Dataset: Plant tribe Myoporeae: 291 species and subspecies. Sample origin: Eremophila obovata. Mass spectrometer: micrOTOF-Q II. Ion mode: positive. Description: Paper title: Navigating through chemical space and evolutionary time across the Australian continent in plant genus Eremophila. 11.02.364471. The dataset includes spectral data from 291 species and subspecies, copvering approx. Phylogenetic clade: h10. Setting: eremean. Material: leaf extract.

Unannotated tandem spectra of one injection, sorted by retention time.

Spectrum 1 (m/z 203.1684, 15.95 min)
```text
105.0706 : 999
147.1163 : 655
119.0867 : 464
91.0540 : 387
133.1011 : 365
95.0845 : 288
81.0701 : 236
67.0549 : 204
93.0702 : 194
79.0539 : 177
121.1005 : 159
109.1021 : 158
145.1014 : 122
161.1319 : 121
107.0869 : 118
106.0739 : 117
69.0698 : 107
131.0837 : 95
160.1271 : 78
77.0386 : 74
117.0682 : 73
132.0937 : 67
134.1032 : 65
120.0889 : 64
123.1149 : 57
135.1171 : 52
146.1039 : 51
174.1413 : 50
```

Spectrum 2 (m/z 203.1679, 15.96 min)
```text
105.0700 : 999
147.1162 : 658
119.0863 : 583
91.0559 : 469
133.1020 : 438
95.0854 : 309
109.0995 : 296
81.0694 : 280
161.1309 : 275
93.0713 : 196
145.1007 : 195
79.0548 : 190
67.0551 : 176
121.1023 : 140
131.0838 : 138
107.0847 : 114
69.0700 : 110
175.1494 : 97
134.1031 : 85
120.0900 : 72
117.0672 : 69
159.1134 : 69
103.0522 : 59
123.1175 : 56
83.0864 : 55
106.0760 : 54
148.1235 : 54
77.0369 : 49
```

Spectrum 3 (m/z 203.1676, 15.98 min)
```text
105.0697 : 999
147.1167 : 547
91.0546 : 459
119.0852 : 459
133.1011 : 318
95.0854 : 248
107.0861 : 194
81.0711 : 190
93.0697 : 172
67.0546 : 169
109.1029 : 152
161.1309 : 152
79.0538 : 132
145.1039 : 108
131.0904 : 107
159.1158 : 98
121.0995 : 89
148.1213 : 88
69.0703 : 87
117.0682 : 58
160.1209 : 56
118.0778 : 51
92.0583 : 50
83.0831 : 45
175.1457 : 44
106.0758 : 43
120.0899 : 42
135.1164 : 42
```

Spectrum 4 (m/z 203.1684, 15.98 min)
```text
105.0699 : 999
147.1162 : 489
133.1019 : 421
119.0866 : 410
91.0542 : 403
95.0857 : 267
81.0703 : 217
67.0544 : 214
79.0543 : 209
109.1009 : 170
107.0862 : 142
93.0693 : 139
69.0700 : 135
121.1002 : 127
145.1023 : 115
161.1331 : 94
159.1129 : 80
135.1157 : 69
123.1167 : 66
131.0880 : 58
132.0934 : 57
175.1485 : 55
148.1241 : 52
106.0750 : 48
146.1032 : 46
117.0705 : 46
92.0574 : 41
118.0766 : 40
```

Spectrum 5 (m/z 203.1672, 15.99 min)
```text
105.0706 : 999
147.1163 : 735
119.0857 : 651
91.0534 : 460
133.1013 : 373
95.0865 : 277
81.0698 : 243
107.0856 : 210
93.0693 : 205
109.1021 : 195
79.0540 : 192
67.0548 : 181
161.1312 : 153
121.0997 : 135
145.0976 : 133
69.0694 : 118
106.0746 : 99
117.0678 : 95
134.1056 : 95
148.1187 : 86
131.0846 : 84
92.0589 : 68
132.0950 : 67
146.1051 : 65
123.1152 : 63
120.0892 : 60
135.1167 : 60
175.1460 : 50
```

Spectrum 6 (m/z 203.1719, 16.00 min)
```text
105.0702 : 999
147.1163 : 727
91.0545 : 558
119.0864 : 526
133.1003 : 457
81.0701 : 296
95.0856 : 291
93.0712 : 267
79.0541 : 258
67.0539 : 189
69.0687 : 168
109.1026 : 166
145.1009 : 149
107.0849 : 133
121.1002 : 119
161.1318 : 100
131.0868 : 97
117.0755 : 74
148.1233 : 69
175.1470 : 64
123.1145 : 59
134.1082 : 58
83.0850 : 55
173.1317 : 49
92.0595 : 46
106.0788 : 45
188.1680 : 41
77.0385 : 40
```

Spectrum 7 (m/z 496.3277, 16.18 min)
```text
184.0737 : 999
104.1080 : 553
125.0071 : 82
185.0712 : 80
105.1059 : 79
165.1304 : 75
479.3520 : 60
86.0947 : 56
313.2595 : 55
134.0959 : 53
436.9309 : 53
```

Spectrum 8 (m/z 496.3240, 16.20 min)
```text
184.0731 : 999
104.1071 : 799
478.3340 : 100
247.1240 : 61
207.1541 : 58
183.1659 : 57
185.0818 : 54
405.1108 : 54
```

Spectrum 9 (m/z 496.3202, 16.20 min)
```text
184.0732 : 999
104.1060 : 700
185.0762 : 136
86.0935 : 77
185.1156 : 54
407.2520 : 54
207.1293 : 53
105.1097 : 50
95.0874 : 47
314.1999 : 47
341.2119 : 47
258.2080 : 46
443.3261 : 46
```

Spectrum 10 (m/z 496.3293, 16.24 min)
```text
184.0743 : 999
104.1071 : 549
496.3352 : 304
137.1519 : 68
478.3412 : 58
479.3636 : 50
199.0259 : 49
125.9967 : 46
366.1586 : 46
147.1160 : 45
233.2259 : 45
258.1100 : 42
329.1594 : 40
```

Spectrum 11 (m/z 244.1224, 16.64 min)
```text
148.1130 : 999
166.1222 : 241
108.0791 : 183
131.0894 : 158
133.0900 : 158
149.1170 : 114
106.0687 : 112
79.0539 : 94
91.0548 : 93
105.0711 : 88
107.0865 : 83
121.1034 : 82
120.0805 : 80
132.0849 : 55
150.1277 : 49
140.1210 : 41
92.0609 : 40
201.0756 : 37
```

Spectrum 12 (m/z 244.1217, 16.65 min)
```text
148.1112 : 999
166.1218 : 475
131.0835 : 207
108.0789 : 184
149.1168 : 183
121.1017 : 165
107.0831 : 161
133.0895 : 131
120.0774 : 104
91.0544 : 100
105.0728 : 92
105.0494 : 83
118.0644 : 68
129.0671 : 68
146.0934 : 62
106.0630 : 62
167.1251 : 50
131.9386 : 45
93.0707 : 44
92.0869 : 41
134.0977 : 37
```

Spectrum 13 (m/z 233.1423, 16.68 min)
```text
81.0700 : 999
173.0959 : 540
145.1009 : 502
131.0846 : 417
161.0980 : 394
147.0771 : 353
190.0989 : 349
105.0699 : 336
95.0131 : 328
91.0550 : 301
121.0650 : 266
149.0572 : 266
143.0910 : 259
191.1082 : 250
175.0738 : 232
133.0997 : 230
107.0506 : 229
93.0732 : 227
148.0838 : 227
197.1359 : 212
85.0661 : 203
182.1064 : 202
149.1013 : 193
130.0737 : 184
189.0954 : 175
109.0651 : 171
123.0393 : 169
95.0538 : 164
```

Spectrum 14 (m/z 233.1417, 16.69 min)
```text
145.0985 : 999
81.0697 : 944
190.0950 : 803
147.0767 : 718
173.0985 : 671
161.0975 : 667
149.0950 : 558
105.0719 : 548
107.0839 : 437
131.0851 : 428
131.0448 : 416
129.0691 : 411
117.0755 : 396
148.0900 : 390
95.0151 : 379
91.0537 : 369
177.0926 : 362
107.0481 : 354
149.0565 : 347
85.0657 : 315
189.0917 : 315
162.1019 : 271
191.1197 : 269
79.0532 : 266
93.0719 : 258
121.0654 : 241
121.0998 : 237
130.0777 : 237
```

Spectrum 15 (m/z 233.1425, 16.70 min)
```text
173.0964 : 999
81.0694 : 881
145.1005 : 781
91.0549 : 574
177.0931 : 475
190.0974 : 468
155.0849 : 429
105.0692 : 390
161.0956 : 377
107.0887 : 367
147.0791 : 350
175.0762 : 333
107.0491 : 311
119.0860 : 305
148.0906 : 298
121.0657 : 269
130.0819 : 255
131.0860 : 253
149.0955 : 243
95.0129 : 242
162.1037 : 238
159.0804 : 228
131.0524 : 222
149.0553 : 218
79.0555 : 213
147.1244 : 211
191.1038 : 203
83.0483 : 184
```

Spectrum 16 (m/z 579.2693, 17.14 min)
```text
261.2208 : 999
353.2687 : 809
262.2245 : 198
354.2716 : 191
335.2605 : 175
191.0046 : 132
243.2178 : 121
165.1513 : 100
149.1301 : 94
209.0098 : 92
191.0399 : 88
123.1145 : 87
109.0984 : 84
336.2919 : 81
163.1432 : 77
173.1288 : 77
335.3717 : 74
81.0714 : 73
135.1176 : 70
263.2572 : 64
561.2689 : 63
95.0877 : 61
505.5455 : 61
150.1405 : 59
133.0980 : 58
454.5103 : 57
559.2737 : 56
343.1230 : 52
```

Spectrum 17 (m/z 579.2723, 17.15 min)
```text
261.2222 : 999
353.2695 : 839
243.2119 : 280
262.2275 : 236
354.2836 : 235
335.2606 : 103
123.1160 : 86
95.0883 : 83
244.2149 : 72
191.0021 : 65
151.1133 : 64
163.1467 : 63
165.1338 : 53
187.1307 : 52
187.1553 : 52
561.2668 : 51
355.2862 : 51
121.0937 : 50
279.2330 : 50
133.0902 : 49
508.2623 : 44
487.2333 : 44
259.1943 : 43
354.4037 : 42
147.1068 : 41
195.1585 : 39
109.1083 : 38
149.1280 : 38
```

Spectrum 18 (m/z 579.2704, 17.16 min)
```text
261.2233 : 999
353.2693 : 886
243.2139 : 310
354.2832 : 245
335.2560 : 214
335.3023 : 164
163.1463 : 130
262.2237 : 127
123.1154 : 126
190.9986 : 126
95.0869 : 121
244.2112 : 115
109.0987 : 108
561.3024 : 103
159.1179 : 95
279.2299 : 84
127.0374 : 80
135.1145 : 79
233.2243 : 79
263.2471 : 67
67.0497 : 64
149.1450 : 63
111.0420 : 62
303.2216 : 61
173.1317 : 57
469.2163 : 57
265.2470 : 56
81.0688 : 53
```

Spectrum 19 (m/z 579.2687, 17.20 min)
```text
261.2189 : 999
353.2672 : 780
354.2648 : 247
243.2177 : 201
262.2229 : 184
335.2884 : 179
163.1462 : 155
123.1137 : 108
244.2332 : 106
109.1003 : 90
285.1912 : 87
151.1427 : 81
335.2548 : 80
81.0660 : 74
443.2814 : 70
173.1277 : 69
143.1479 : 68
311.2324 : 65
147.1536 : 64
95.0876 : 62
263.2237 : 60
190.9940 : 59
315.2211 : 56
177.1616 : 55
91.0628 : 53
135.1171 : 52
137.1318 : 51
110.0381 : 50
```

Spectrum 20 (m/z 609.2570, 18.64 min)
```text
549.2234 : 999
295.2162 : 805
589.2584 : 790
```

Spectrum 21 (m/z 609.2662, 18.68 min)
```text
609.2719 : 999
565.4558 : 29
537.4857 : 28
95.0845 : 27
260.0691 : 27
138.1078 : 24
311.1795 : 24
```

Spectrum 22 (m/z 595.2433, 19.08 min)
```text
277.2240 : 999
535.2297 : 820
296.2310 : 473
505.3236 : 473
567.3109 : 455
275.2348 : 446
```

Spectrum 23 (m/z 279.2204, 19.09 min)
```text
81.0700 : 999
95.0862 : 830
67.0541 : 739
109.1011 : 402
123.1178 : 266
96.0873 : 96
107.0862 : 78
82.0735 : 73
79.0554 : 65
91.0553 : 61
93.0740 : 57
121.0996 : 53
110.1063 : 51
69.0691 : 50
137.1351 : 49
187.1512 : 49
68.0568 : 47
119.0829 : 44
135.1184 : 37
149.1353 : 37
223.1654 : 36
173.1363 : 35
67.0841 : 34
109.0729 : 32
161.1294 : 32
133.1030 : 31
145.1032 : 28
147.1194 : 26
```

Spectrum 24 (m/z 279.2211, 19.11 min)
```text
81.0694 : 999
95.0857 : 792
67.0539 : 670
109.1008 : 508
123.1169 : 271
107.0846 : 109
79.0557 : 97
83.0831 : 65
96.0882 : 64
93.0685 : 58
110.1051 : 57
135.1152 : 57
149.1295 : 57
121.1013 : 56
82.0748 : 53
68.0566 : 50
137.1328 : 49
69.0704 : 43
131.0820 : 38
97.0627 : 35
119.0842 : 34
145.0984 : 32
147.1160 : 31
91.0530 : 31
163.1483 : 29
65.0383 : 28
97.0984 : 28
105.0680 : 26
```

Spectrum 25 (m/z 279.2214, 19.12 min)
```text
81.0701 : 999
95.0853 : 939
67.0540 : 843
109.1007 : 653
123.1162 : 239
107.0850 : 114
79.0540 : 102
93.0695 : 90
69.0697 : 86
82.0736 : 80
121.1013 : 78
137.1314 : 73
83.0842 : 64
135.1156 : 59
119.0856 : 50
110.1059 : 45
96.0900 : 41
97.0669 : 36
91.0531 : 35
68.0584 : 32
173.1262 : 32
105.0691 : 30
108.0896 : 30
135.0804 : 27
65.0401 : 25
149.0688 : 25
124.1212 : 24
123.0839 : 24
```

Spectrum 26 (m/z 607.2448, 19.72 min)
```text
547.2283 : 999
548.2291 : 623
579.2539 : 396
299.2282 : 297
138.0607 : 287
503.0326 : 277
211.1764 : 247
```

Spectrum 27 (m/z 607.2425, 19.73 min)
```text
547.2337 : 999
548.2776 : 326
83.0145 : 290
548.2333 : 290
93.0881 : 261
519.2447 : 249
561.2238 : 212
589.3937 : 208
579.2971 : 200
580.2939 : 200
```

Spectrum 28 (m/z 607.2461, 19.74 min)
```text
547.2269 : 999
547.3026 : 311
548.2469 : 220
604.6942 : 161
549.2101 : 150
447.2186 : 141
547.4528 : 138
```

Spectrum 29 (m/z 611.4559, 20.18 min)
```text
609.2762 : 999
592.2625 : 182
333.2360 : 150
335.2488 : 142
159.1126 : 127
205.1717 : 127
213.1544 : 116
312.2931 : 112
592.3688 : 106
550.2531 : 91
119.0916 : 88
509.7093 : 85
494.3656 : 81
135.1175 : 80
259.2047 : 80
337.3006 : 80
```

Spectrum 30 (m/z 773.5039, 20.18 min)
```text
611.4597 : 999
612.4598 : 297
335.2600 : 250
612.5255 : 226
259.2077 : 133
333.2448 : 116
334.2551 : 96
613.4758 : 86
593.4630 : 81
336.2614 : 77
161.1375 : 71
332.1886 : 69
756.5407 : 69
611.6458 : 66
755.5018 : 63
361.2334 : 54
435.3060 : 52
737.5303 : 52
121.1001 : 50
```

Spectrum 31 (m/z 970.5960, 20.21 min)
```text
611.4683 : 999
612.4669 : 433
611.5541 : 215
773.5311 : 101
613.4805 : 88
163.0596 : 87
335.2646 : 67
333.2285 : 63
755.4949 : 62
757.5094 : 54
261.2317 : 51
145.0555 : 48
529.0403 : 39
```

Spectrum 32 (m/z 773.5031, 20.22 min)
```text
611.4708 : 999
612.4746 : 423
335.2585 : 395
333.2467 : 207
259.2099 : 202
773.5143 : 175
613.4552 : 125
336.2788 : 114
593.4666 : 111
260.2157 : 86
161.1298 : 81
184.0707 : 80
756.5261 : 75
529.3985 : 70
755.5437 : 70
137.0596 : 69
495.2932 : 69
635.5657 : 67
350.2766 : 61
542.4576 : 61
235.1420 : 60
756.4413 : 60
756.6490 : 60
187.1454 : 60
334.2847 : 59
537.4270 : 59
755.4750 : 59
651.4118 : 58
```

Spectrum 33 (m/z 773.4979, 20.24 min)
```text
611.4701 : 999
612.4628 : 403
259.2041 : 242
335.2608 : 214
333.2440 : 101
241.2016 : 73
756.4945 : 63
231.2127 : 61
336.2536 : 59
755.5398 : 59
161.1308 : 57
353.3036 : 55
133.0955 : 54
477.2993 : 53
91.0523 : 51
593.4384 : 51
613.4664 : 50
756.5746 : 49
337.2851 : 43
117.0743 : 43
295.1467 : 43
594.4676 : 42
612.7666 : 42
375.2501 : 40
79.0623 : 39
407.2872 : 38
690.4556 : 38
260.2118 : 37
```

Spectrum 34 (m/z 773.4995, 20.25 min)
```text
611.4710 : 999
612.4621 : 591
335.2621 : 285
259.2031 : 191
333.2352 : 169
755.5247 : 112
613.4747 : 104
241.2038 : 87
135.1136 : 82
261.2233 : 81
594.4650 : 71
720.4579 : 71
336.2585 : 70
738.5167 : 65
133.1028 : 64
217.1909 : 63
187.1411 : 61
334.2406 : 59
161.1364 : 59
696.4684 : 58
447.3766 : 57
701.4648 : 56
93.1050 : 54
612.6354 : 54
593.4643 : 53
147.1171 : 51
636.4977 : 51
665.4849 : 51
```

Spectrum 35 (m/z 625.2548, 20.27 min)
```text
565.2604 : 999
490.7363 : 982
294.1858 : 930
581.2897 : 844
```

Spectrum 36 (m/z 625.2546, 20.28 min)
```text
565.2383 : 999
538.2646 : 808
566.2310 : 808
581.2767 : 712
567.2509 : 680
598.3646 : 659
582.2692 : 585
581.3416 : 532
113.0501 : 521
539.2531 : 521
```

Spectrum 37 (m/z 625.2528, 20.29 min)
```text
538.2444 : 999
565.2482 : 936
521.2617 : 626
539.2550 : 618
607.2603 : 509
565.3282 : 416
566.2690 : 400
608.2795 : 358
369.1365 : 237
581.2693 : 237
609.2631 : 237
165.1125 : 233
547.3345 : 222
623.2958 : 222
537.2419 : 206
99.0465 : 202
608.3616 : 202
582.3192 : 190
```

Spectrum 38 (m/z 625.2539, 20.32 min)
```text
565.2444 : 999
538.2508 : 941
581.2802 : 555
566.2584 : 483
539.2564 : 401
608.2588 : 386
607.2593 : 351
609.2831 : 246
567.2623 : 198
521.2535 : 182
609.2246 : 144
401.3131 : 134
392.1960 : 124
608.3418 : 120
466.2408 : 118
549.2795 : 116
540.2637 : 114
522.2707 : 111
465.1854 : 109
521.3305 : 109
276.2149 : 107
451.2188 : 105
548.2221 : 105
349.2459 : 103
527.9581 : 97
537.2603 : 97
582.2639 : 95
```

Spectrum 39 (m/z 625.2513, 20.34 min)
```text
538.2572 : 999
565.2485 : 575
566.2568 : 503
539.2582 : 333
607.2656 : 329
521.2562 : 309
582.2837 : 238
608.2319 : 237
567.2593 : 232
608.2767 : 217
493.2371 : 213
581.2740 : 175
537.2446 : 141
609.2710 : 136
608.3621 : 124
466.2523 : 104
522.2744 : 94
572.0332 : 91
579.0718 : 91
268.1207 : 88
466.7563 : 88
547.2506 : 86
195.1400 : 84
494.7759 : 84
```

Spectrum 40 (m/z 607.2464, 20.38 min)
```text
547.2201 : 999
594.2916 : 480
309.2354 : 409
```

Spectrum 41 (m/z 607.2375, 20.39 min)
```text
547.2377 : 999
119.0888 : 844
547.3446 : 760
483.2126 : 746
```

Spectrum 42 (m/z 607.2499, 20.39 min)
```text
607.2534 : 999
219.1262 : 44
144.0587 : 39
```

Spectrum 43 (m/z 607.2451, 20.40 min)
```text
547.2434 : 999
358.1968 : 802
331.2021 : 765
95.0451 : 617
```

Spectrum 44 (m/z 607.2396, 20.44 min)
```text
547.2290 : 999
474.1591 : 516
548.2259 : 474
519.2495 : 449
```

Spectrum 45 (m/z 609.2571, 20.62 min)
```text
591.2579 : 999
592.2527 : 416
531.2349 : 151
550.2780 : 124
559.2302 : 90
550.2374 : 88
559.3552 : 88
577.2505 : 86
532.2831 : 79
593.2663 : 68
578.2433 : 67
591.4409 : 59
559.3002 : 57
560.2767 : 51
521.3260 : 50
489.3174 : 47
549.2509 : 47
522.2569 : 46
555.1058 : 46
549.3143 : 45
560.2228 : 42
```

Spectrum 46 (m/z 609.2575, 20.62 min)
```text
591.2571 : 999
592.2675 : 345
531.2480 : 134
559.2451 : 119
593.2678 : 114
591.3854 : 99
549.2628 : 65
550.2534 : 58
560.2515 : 45
578.3168 : 45
```

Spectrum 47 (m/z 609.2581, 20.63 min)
```text
591.2590 : 999
592.2676 : 387
531.2369 : 134
559.2407 : 82
560.2292 : 70
593.2618 : 68
559.3132 : 59
532.2448 : 47
```

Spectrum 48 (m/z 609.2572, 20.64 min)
```text
591.2615 : 999
592.2679 : 394
531.2383 : 146
550.2492 : 85
559.2338 : 80
593.2830 : 66
532.2372 : 63
```

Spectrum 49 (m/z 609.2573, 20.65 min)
```text
591.2610 : 999
592.2632 : 428
531.2383 : 167
559.2346 : 130
593.2689 : 65
532.2313 : 55
549.2446 : 51
```

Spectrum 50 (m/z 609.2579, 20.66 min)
```text
591.2605 : 999
592.2617 : 398
531.2396 : 112
559.2283 : 96
593.2626 : 70
550.2550 : 58
532.2342 : 49
```

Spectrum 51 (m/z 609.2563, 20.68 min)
```text
591.2575 : 999
592.2652 : 365
531.2424 : 124
559.2383 : 83
593.2671 : 59
532.2383 : 46
577.2429 : 43
```
